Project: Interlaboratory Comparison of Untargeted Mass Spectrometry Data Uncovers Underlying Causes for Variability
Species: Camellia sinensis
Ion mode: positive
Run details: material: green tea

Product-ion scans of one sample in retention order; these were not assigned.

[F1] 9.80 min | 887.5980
575.264  100; 576.268  36; 802.536  17; 869.555  41; 870.564  22

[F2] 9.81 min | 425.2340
97.100  1; 156.140  5; 219.173  1; 239.243  1; 281.138  7; 284.164  1; 301.141  2; 315.122  3; 324.325  4; 327.138  2; 343.129  5; 365.194  39; 366.197  8; 367.197  2; 369.155  2; 383.238  33; 384.240  16; 385.179  100; 385.234  9; 386.182  17; 386.240  1; 387.175  8

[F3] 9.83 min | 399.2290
156.139  100; 185.081  31; 199.072  37; 243.072  43; 283.265  20; 296.294  55; 300.147  25; 357.149  34

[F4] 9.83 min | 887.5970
575.266  100; 576.271  40; 802.533  13; 869.556  37; 870.564  21

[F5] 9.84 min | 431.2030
71.085  12; 85.100  14; 149.023  17; 156.139  37; 210.093  21; 211.099  14; 243.074  100; 244.080  65; 245.075  16; 311.292  15; 321.144  14; 332.117  23; 355.282  13; 367.238  71

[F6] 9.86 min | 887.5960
575.265  100; 576.270  41; 802.542  12; 869.532  13; 869.562  25; 870.567  20

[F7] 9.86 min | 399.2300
57.070  28; 83.086  17; 101.098  21; 129.018  36; 139.005  37; 143.009  25; 156.138  100; 157.017  17; 185.082  49; 199.074  99; 243.073  33; 259.154  18; 283.263  77; 284.266  17; 296.296  92; 297.299  28; 299.162  59; 311.293  50; 357.147  84; 358.153  50

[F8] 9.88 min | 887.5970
575.265  100; 576.269  41; 802.534  12; 869.556  28; 870.553  19

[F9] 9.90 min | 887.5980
575.265  100; 576.268  43; 802.536  11; 869.556  33; 870.561  23

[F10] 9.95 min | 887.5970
575.265  100; 576.268  38; 869.554  30; 870.562  22

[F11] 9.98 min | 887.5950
575.263  100; 576.266  37; 869.555  29; 870.559  21

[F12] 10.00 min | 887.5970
575.266  100; 576.268  39; 869.560  34; 870.558  19

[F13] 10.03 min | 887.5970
575.265  100; 576.266  35; 869.555  29; 870.559  15

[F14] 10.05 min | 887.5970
575.265  100; 576.269  36; 869.555  28; 870.560  17

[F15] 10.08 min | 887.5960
575.266  100; 576.269  40; 869.558  32; 870.560  21

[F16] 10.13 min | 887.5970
575.265  100; 576.268  42; 869.556  35; 870.560  17; 871.574  12

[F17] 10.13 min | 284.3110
88.076  100; 102.091  54; 240.233  48

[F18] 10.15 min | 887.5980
575.266  100; 576.268  41; 869.559  35; 870.561  26

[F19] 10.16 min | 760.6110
184.074  100; 185.077  6; 186.078  1; 589.485  1; 591.500  1

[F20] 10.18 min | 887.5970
575.264  100; 576.269  40; 869.554  31; 870.555  20

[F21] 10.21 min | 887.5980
575.265  100; 576.268  44; 869.552  38; 870.556  23

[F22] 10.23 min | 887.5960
575.266  100; 576.268  36; 869.557  26; 870.561  21

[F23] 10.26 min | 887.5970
575.266  100; 576.269  41; 869.555  34; 870.557  20

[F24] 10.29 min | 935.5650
453.234  7; 577.505  7; 657.259  11; 658.260  6; 782.571  7; 807.603  6; 839.568  100; 840.575  63; 851.547  7; 853.443  22; 854.464  12

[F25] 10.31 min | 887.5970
575.266  100; 576.269  38; 869.557  35; 870.559  21

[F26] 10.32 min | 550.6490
133.089  3; 263.200  4; 313.181  100; 314.184  14; 371.161  5; 383.169  3; 385.182  4

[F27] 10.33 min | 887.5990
575.265  100; 576.267  42; 869.557  31; 870.559  23

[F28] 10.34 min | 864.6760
639.497  32; 778.549  12; 780.537  13; 782.566  100; 783.567  29

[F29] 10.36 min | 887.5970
575.265  100; 576.270  39; 869.556  26; 870.560  21

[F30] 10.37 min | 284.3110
240.232  100

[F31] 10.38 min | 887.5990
575.265  100; 576.269  34; 869.555  31; 870.560  21

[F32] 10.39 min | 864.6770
108.843  24; 639.495  25; 780.549  13; 782.565  100; 783.564  35

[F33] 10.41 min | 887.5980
575.266  100; 576.268  42; 869.555  34; 870.557  20

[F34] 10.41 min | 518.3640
517.373  2; 517.420  1; 517.455  1; 518.342  100; 518.409  3; 518.460  1; 518.844  58

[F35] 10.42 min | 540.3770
133.086  41; 371.161  100; 373.120  42; 496.827  66; 498.279  28; 503.464  52

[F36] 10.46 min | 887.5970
575.266  100; 576.269  37; 869.556  33; 870.562  20

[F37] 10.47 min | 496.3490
371.164  100

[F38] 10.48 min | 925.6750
925.545  2; 925.642  100; 925.733  3

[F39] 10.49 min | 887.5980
575.264  100; 576.269  42; 869.553  30; 870.558  20

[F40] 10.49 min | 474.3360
363.173  100; 419.233  42

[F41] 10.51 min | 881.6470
881.529  1; 881.617  100; 881.706  3

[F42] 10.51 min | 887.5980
575.264  100; 576.268  36; 869.554  31; 870.562  19

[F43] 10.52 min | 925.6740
839.594  100; 840.600  47

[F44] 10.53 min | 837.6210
613.480  100

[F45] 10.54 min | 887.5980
575.266  100; 576.269  43; 869.553  32; 870.559  21

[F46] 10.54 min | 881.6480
880.619  1; 881.514  1; 881.616  100; 881.703  2

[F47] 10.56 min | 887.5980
575.265  100; 576.268  48; 869.559  34; 870.561  24

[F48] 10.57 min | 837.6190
613.480  100; 614.479  28

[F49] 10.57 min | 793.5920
792.572  1; 793.473  1; 793.565  100; 793.651  3

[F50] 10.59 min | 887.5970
575.265  100; 576.268  40; 869.557  31; 870.561  20

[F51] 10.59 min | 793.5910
792.597  1; 793.484  1; 793.564  100; 793.645  2

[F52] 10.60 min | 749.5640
749.459  1; 749.538  100; 749.621  3

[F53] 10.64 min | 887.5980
575.265  100; 576.267  37; 869.554  27; 870.558  24

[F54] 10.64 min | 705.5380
607.389  71; 663.452  100

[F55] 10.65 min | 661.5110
495.265  18; 551.327  53; 552.331  19; 607.390  100; 608.394  32

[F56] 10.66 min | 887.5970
575.266  100; 576.271  41; 869.556  31; 870.562  23

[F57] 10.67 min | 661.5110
495.268  24; 551.331  61; 552.331  17; 607.391  100; 608.394  40

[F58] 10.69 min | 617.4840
616.556  1; 617.389  1; 617.460  100; 617.533  3

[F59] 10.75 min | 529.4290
105.001  100; 345.206  40; 487.232  92; 488.236  75; 489.230  36

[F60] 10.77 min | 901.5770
575.266  36; 576.268  17; 591.262  12; 593.238  18; 605.240  51; 606.238  16; 606.280  10; 607.255  36; 608.253  9; 623.249  58; 624.252  29; 625.263  64; 626.266  20; 627.261  9; 661.304  19; 873.551  9; 883.534  100; 884.539  60; 885.549  51; 886.552  19; 887.576  10

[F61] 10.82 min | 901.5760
575.266  44; 576.271  15; 591.252  14; 593.250  25; 605.239  43; 606.233  12; 606.273  13; 607.257  33; 623.250  53; 624.254  25; 625.263  67; 626.267  20; 627.276  11; 661.302  13; 883.532  100; 884.539  73; 885.545  53; 886.553  25

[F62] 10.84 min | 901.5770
575.267  36; 576.267  9; 591.264  9; 593.247  19; 605.241  33; 606.233  15; 606.282  11; 607.257  19; 623.250  42; 624.257  20; 625.264  48; 626.266  14; 661.306  12; 883.534  100; 884.537  55; 885.545  39; 886.553  23

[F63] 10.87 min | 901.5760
575.263  41; 576.271  12; 591.266  12; 593.233  13; 605.239  38; 606.238  21; 606.292  9; 607.250  24; 623.247  56; 624.253  23; 625.263  53; 626.269  13; 661.303  15; 883.534  100; 884.535  63; 885.546  46; 886.549  19
